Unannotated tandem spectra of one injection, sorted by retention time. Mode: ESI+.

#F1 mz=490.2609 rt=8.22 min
197.1136 119
210.1231 114
211.1294 999
212.1337 167
221.1143 22
346.1877 20
353.1895 24
353.6958 145
354.1971 53
354.7021 23
412.1628 38
436.2434 44
437.2490 23

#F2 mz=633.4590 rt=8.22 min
195.0963 45
209.1080 30
221.1108 27
235.1255 32
295.1429 25
335.2121 49
337.2289 61
339.2458 49
351.2036 34
353.2236 135
354.2252 25
630.4336 77
631.4435 321
633.4586 999

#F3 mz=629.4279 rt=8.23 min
195.0949 136
235.1269 72
247.1254 92
277.2108 50
305.1663 44
317.2019 110
318.2049 51
333.1964 80
335.2119 463
336.2171 75
351.2103 97
353.2230 74
627.4101 49
629.4271 999

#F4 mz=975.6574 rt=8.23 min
195.0952 490
211.1298 98
234.1172 111
247.1258 999
248.1305 111
251.1207 570
252.1243 70
281.1306 136
318.2085 67
351.2070 114
353.2205 86
475.3311 81
547.3506 124
647.4379 86

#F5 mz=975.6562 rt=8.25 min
195.0950 614
209.1092 73
234.1181 166
247.1260 999
248.1292 150
251.1205 745
252.1255 76
281.1303 154
319.2165 64
351.2079 129
353.2228 101
475.3323 93
547.3509 150
647.4352 93

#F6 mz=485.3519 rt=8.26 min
95.0821 57
119.0812 36
161.1313 38
187.0341 292
188.0367 34
189.0373 42
197.1141 158
206.0580 49
211.1299 110
311.1572 36
467.3069 145
468.3087 39
483.2972 92
485.3515 999

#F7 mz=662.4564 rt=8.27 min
195.0956 288
209.1100 786
210.1139 127
219.1304 78
247.1256 999
248.1310 201
261.1399 679
262.1454 100
265.1349 103
317.2003 70
365.2220 182
475.3286 165
489.3455 118
561.3671 95

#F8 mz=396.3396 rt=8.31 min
81.0683 38
86.0950 602
93.0683 69
95.0833 79
97.0980 62
107.0842 46
109.0979 57
121.0991 94
132.0990 999
133.1017 85
135.1134 153
149.1298 61
247.2385 54
265.2476 57

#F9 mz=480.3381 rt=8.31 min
103.0565 72
109.0995 109
120.0782 999
121.0798 231
133.0956 85
147.1142 91
149.1306 80
152.9866 69
154.1157 62
166.0837 393
189.1564 73
279.0620 78
295.2326 66
368.2897 97

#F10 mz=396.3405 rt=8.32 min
86.0954 652
87.0972 36
93.0665 42
95.0842 128
97.1002 45
107.0820 56
109.0964 51
121.0983 107
132.0992 999
133.1024 73
135.1153 100
247.2394 52
265.2483 58
350.3314 30

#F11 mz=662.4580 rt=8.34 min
195.0955 192
209.1112 613
219.1302 84
247.1259 953
248.1323 199
251.1202 106
261.1416 999
262.1445 158
265.1370 239
331.2172 95
365.2241 152
475.3313 134
489.3476 118
561.3677 264

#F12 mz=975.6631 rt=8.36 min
195.0966 892
209.1116 125
234.1193 294
247.1267 867
248.1311 101
251.1220 999
281.1323 310
335.2155 105
351.2097 383
353.2244 172
403.2409 447
475.3334 104
545.3401 125
547.3533 143

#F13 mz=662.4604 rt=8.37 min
175.1073 154
209.1123 316
247.1269 868
248.1328 225
261.1422 999
262.1475 153
265.1364 173
295.1481 319
339.1790 144
357.1892 135
365.2256 194
475.3332 130
561.3691 557
562.3707 208

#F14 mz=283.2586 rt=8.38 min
79.0554 192
81.0700 236
93.0692 481
95.0851 620
97.0635 596
97.0999 206
107.0841 999
109.0996 385
111.0783 371
121.0999 800
125.0938 212
135.1143 808
139.1091 257
149.1290 340

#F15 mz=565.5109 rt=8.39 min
95.0838 178
109.0990 173
121.0992 250
135.1135 295
149.1311 221
153.1247 134
163.1470 144
167.1408 122
191.1765 149
209.1865 119
247.2381 443
248.2411 140
265.2482 999
266.2502 190

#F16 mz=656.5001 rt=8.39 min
95.0838 533
107.0843 302
121.0987 290
123.1145 378
137.1304 360
139.1091 287
159.1137 319
161.1298 324
173.1290 379
243.2059 293
261.2185 394
277.2118 479
279.2272 999
293.2433 690

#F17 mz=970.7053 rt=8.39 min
109.1005 94
137.1303 88
193.1196 72
195.1344 138
209.1503 102
211.1292 117
243.2087 74
247.1272 89
251.1207 95
261.2175 68
277.2114 223
279.2264 999
280.2311 191
295.2228 116

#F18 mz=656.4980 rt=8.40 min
95.0839 524
109.0989 378
121.0979 303
133.0977 290
139.1076 354
159.1128 282
161.1283 343
173.1281 346
186.0730 474
195.1352 268
204.0797 290
277.2104 465
279.2264 999
293.2410 799

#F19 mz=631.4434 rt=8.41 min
175.1078 73
219.1309 95
247.1256 999
248.1292 158
251.1188 594
252.1235 58
282.2775 138
317.2036 107
318.2110 62
335.2117 430
336.2132 117
554.5035 101
629.4241 403
631.4399 407

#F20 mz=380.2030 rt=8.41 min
130.9967 322
141.0195 335
149.0048 288
153.0145 340
157.0122 295
170.9902 434
174.9833 607
185.0060 850
187.0020 443
189.0012 999
190.9955 355
195.0653 349
199.0229 437
203.0148 789

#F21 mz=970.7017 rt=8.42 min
93.0689 67
123.1145 92
137.1308 74
193.1174 92
195.0950 71
211.1292 86
223.1640 93
247.1243 78
261.2121 79
277.2103 259
279.2264 999
280.2307 154
281.1310 63
295.2231 96

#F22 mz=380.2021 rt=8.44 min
142.9933 221
149.0064 224
153.0162 223
157.0117 338
163.0063 227
167.0331 302
170.9901 374
174.9855 390
181.0483 221
185.0055 500
189.0009 999
190.9979 241
199.0220 426
203.0160 609

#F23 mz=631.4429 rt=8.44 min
195.0929 109
221.1104 99
247.1260 978
248.1288 203
251.1202 318
317.2010 224
318.2076 118
319.2202 125
333.1917 91
335.2125 338
337.2334 140
339.2422 97
629.4318 459
631.4398 999

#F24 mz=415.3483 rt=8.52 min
123.0784 77
131.0833 38
151.0722 999
152.0767 96
163.1079 29
166.9970 25
176.0784 27
177.0884 30
185.0081 25
191.1032 339
192.1082 61
199.0251 44
201.0116 25
205.1196 115

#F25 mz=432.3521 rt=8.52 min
123.0823 76
145.0950 50
149.0928 53
150.0652 315
151.0715 999
152.0766 185
163.1040 53
164.0826 73
191.1026 320
192.1011 50
205.1176 61
414.3384 484
415.3456 213
416.3505 56

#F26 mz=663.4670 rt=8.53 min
195.0942 744
209.1095 999
221.1095 524
235.1241 345
247.1273 161
248.1317 248
261.1426 590
281.1293 977
282.1345 273
295.1466 734
296.1470 160
351.2058 160
365.2217 382
661.4598 479

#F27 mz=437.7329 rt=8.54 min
147.1137 34
207.0752 26
207.0993 46
210.1244 142
211.1297 999
212.1307 188
213.1319 25
233.2234 28
234.0810 50
235.0935 692
236.1002 50
237.1022 31
345.1577 60
380.1436 67

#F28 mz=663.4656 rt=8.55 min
195.0967 627
209.1109 879
210.1201 242
221.1100 645
235.1247 925
236.1308 222
261.1412 478
265.1370 219
281.1327 739
295.1452 999
333.2348 210
335.2100 219
365.2223 293
661.4502 447

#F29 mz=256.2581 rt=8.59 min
84.0777 153
98.0973 83
108.0650 88
117.9566 145
126.1248 82
133.9716 99
140.9454 87
189.8738 108
210.8833 82
225.2367 123
228.8897 81
238.2483 401
239.2523 145
256.2589 999

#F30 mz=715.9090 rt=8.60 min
126.0521 178
138.0516 240
144.0632 243
168.0606 94
184.0721 57
186.0724 486
204.0830 418
252.2666 54
264.2637 999
265.2687 165
282.2758 161
407.1550 64
502.4861 73
520.4991 138

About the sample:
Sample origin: Mus musculus
Mass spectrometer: impact
Method: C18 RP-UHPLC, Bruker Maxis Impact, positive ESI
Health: healthy
Extract: methanol-water (1:1)
Material: caecum tissue
Project: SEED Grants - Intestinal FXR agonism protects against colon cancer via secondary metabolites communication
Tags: SEED Grants, Mouse, GNPS, Metabolomics
